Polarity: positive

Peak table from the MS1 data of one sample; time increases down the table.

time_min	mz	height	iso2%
10.54	100.049	7.8e0	-
10.56	100.963	2.7e1	-
10.56	184.928	2.1e1	-
10.56	106.906	6.1e0	-
10.58	185.920	2.2e1	-
10.58	391.273	8.1e0	-
10.59	181.927	2.2e1	-
10.59	189.927	1.6e1	-
10.59	183.922	1.5e1	-
10.59	146.952	9.1e0	-
10.61	244.884	1.0e1	-
10.63	245.879	1.9e1	-
10.63	297.080	1.5e1	-
10.63	153.125	1.1e1	-
10.65	187.926	3.7e1	-
10.65	252.866	1.2e1	-
10.65	239.888	7.1e0	-
10.65	155.968	7.1e0	-
10.65	171.971	6.3e0	-
10.66	182.959	4.1e1	-
10.66	185.928	2.6e1	-
10.66	124.959	1.9e1	-
10.68	109.971	1.6e1	-
10.68	102.008	1.2e1	-
10.68	116.971	1.1e1	-
10.70	147.939	3.0e1	-
10.70	112.515	1.7e1	-
10.70	158.004	1.7e1	-
10.70	106.908	9.1e0	-
10.70	126.963	9.1e0	-
10.71	185.984	2.0e1	-
10.71	100.371	6.1e0	-
10.71	400.780	4.1e0	-
10.73	184.923	2.3e1	-
10.73	223.987	1.3e1	-
10.73	100.322	7.1e0	-
10.75	154.963	2.5e1	-
10.75	518.321	2.2e1	-
10.75	116.963	1.5e1	-
10.76	187.922	3.4e1	-
10.76	130.967	1.2e1	-
10.76	244.880	1.2e1	-
10.76	101.098	9.1e0	-
10.76	121.961	6.1e0	-
10.76	171.149	5.1e0	-
10.78	103.960	1.6e1	-
10.78	178.994	1.4e1	-
10.78	253.857	5.1e0	-
10.80	295.890	1.4e1	-
10.80	189.927	1.4e1	-
10.80	284.908	1.1e1	-
10.80	111.973	9.9e0	-
10.82	128.954	1.7e1	-
10.82	250.864	1.5e1	-
10.82	211.434	7.1e0	-
10.83	140.950	3.8e1	-
10.83	124.961	1.7e1	-
10.83	244.885	1.2e1	-
10.83	118.962	1.0e1	-
10.85	177.055	7.9e0	-
10.87	297.082	4.3e1	-
10.88	125.963	2.6e1	-
10.88	245.886	2.0e1	-
10.88	106.904	5.1e0	-
10.90	185.922	2.3e1	-
10.90	155.000	1.3e1	-
10.90	144.967	9.1e0	-
10.90	213.884	6.1e0	-
10.92	101.068	2.7e1	-
10.92	211.428	8.1e0	-
10.92	252.857	8.1e0	-
10.93	182.963	3.3e1	-
10.93	188.977	1.0e1	-
10.95	128.030	1.3e1	-
10.95	171.145	7.1e0	-
10.97	119.957	1.9e1	-
10.97	223.987	1.3e1	-
10.97	266.892	8.1e0	-
10.97	179.075	7.1e0	-
10.99	185.927	2.5e1	-
10.99	128.030	1.3e1	-
10.99	106.904	5.1e0	-
11.00	118.960	1.0e1	-
11.02	250.862	1.8e1	-
11.02	153.124	1.0e1	-
11.02	159.969	8.4e0	-
11.02	102.083	7.1e0	-
11.02	247.887	6.1e0	-
11.04	130.964	1.3e1	-
11.04	146.951	1.1e1	-
11.04	282.216	7.1e0	-
11.05	241.882	2.8e1	-
11.05	110.970	1.1e1	-
11.05	179.066	1.0e1	-
11.05	244.886	1.0e1	-
11.07	140.954	3.6e1	-
11.07	108.960	1.6e1	-
11.07	174.956	1.1e1	-
11.07	153.128	1.1e1	-
11.07	183.963	5.1e0	-
11.09	100.398	1.0e1	-
11.09	256.912	1.0e1	-
11.10	185.923	2.0e1	-
11.10	267.893	1.4e1	-
11.10	211.426	1.0e1	-
11.10	293.884	9.4e0	-
11.10	100.930	7.4e0	-
11.12	171.150	1.0e1	-
11.12	285.894	6.1e0	-
11.14	178.987	1.6e1	-
11.14	391.285	1.4e1	-
11.14	108.906	8.1e0	-
11.14	215.890	7.1e0	-
11.14	100.241	5.1e0	-
11.16	111.521	3.2e1	-
11.16	112.516	2.5e1	-
11.16	245.879	2.2e1	-
11.17	101.071	3.0e1	-
11.17	142.989	2.7e1	-
11.17	125.967	2.3e1	-
11.17	161.969	9.1e0	-
11.19	116.963	1.9e1	-
11.19	128.949	1.4e1	-
11.19	124.961	1.3e1	-
11.19	144.962	1.2e1	-
11.19	133.926	1.0e1	-
11.21	187.925	3.0e1	-
11.21	112.957	1.6e1	-
11.21	223.989	1.5e1	-
11.21	126.968	9.1e0	-
11.21	251.192	4.1e0	-
11.22	102.008	1.3e1	-
11.22	101.114	7.9e0	-
11.22	101.319	7.1e0	-
11.24	189.927	1.5e1	-
11.24	128.027	1.1e1	-
11.24	149.024	8.3e0	-
11.24	101.138	8.1e0	-
11.24	165.986	8.1e0	-
11.24	100.068	8.1e0	-
11.26	140.951	3.0e1	-
11.26	116.970	1.8e1	-
11.26	119.960	1.6e1	-
11.26	199.174	7.1e0	-
11.29	258.888	1.2e1	-
11.29	272.883	1.1e1	-
11.29	102.130	6.1e0	-
11.31	103.960	1.2e1	-
11.31	102.965	1.2e1	-
11.33	100.365	1.0e1	-
11.33	109.512	8.1e0	-
11.36	241.881	3.9e1	-
11.36	153.959	2.3e1	-
11.36	111.520	1.7e1	-
11.36	100.443	9.2e0	-
11.36	121.959	8.1e0	-
11.38	244.883	1.5e1	-
11.38	100.174	6.2e0	-
11.39	245.879	2.5e1	-
11.39	211.428	6.1e0	-
11.41	187.926	2.3e1	-
11.41	297.077	1.7e1	-
11.41	149.020	1.4e1	-
11.41	131.972	8.0e0	-
11.43	142.988	2.6e1	-
11.43	100.860	5.9e0	-
11.44	250.862	1.8e1	-
11.44	119.960	1.8e1	-
11.44	267.895	1.2e1	-
11.44	111.517	1.1e1	-
11.44	118.964	9.1e0	-
11.46	159.965	1.1e1	-
11.46	100.264	9.0e0	-
11.46	171.142	8.1e0	-
11.46	128.032	7.1e0	-
11.46	100.076	6.8e0	-
11.48	109.971	1.0e1	-
11.48	188.978	6.1e0	-
11.50	135.970	2.7e1	-
11.50	181.926	1.9e1	-
11.50	189.926	1.8e1	-
11.50	156.986	1.5e1	-
11.50	153.961	1.2e1	-
11.51	147.931	2.4e1	-
11.51	155.005	8.9e0	-
11.53	291.888	1.9e1	-
11.53	185.988	1.8e1	-
11.53	106.904	1.2e1	-
11.55	100.255	8.1e0	-
11.55	282.279	7.1e0	-
11.56	125.967	2.0e1	-
11.56	112.957	1.9e1	-
11.56	109.516	1.0e1	-
11.56	116.949	8.4e0	-
11.56	155.966	7.1e0	-
11.56	102.945	6.4e0	-
11.58	100.316	5.1e0	-
11.60	250.866	2.2e1	-
11.60	114.960	1.4e1	-
11.60	158.003	1.1e1	-
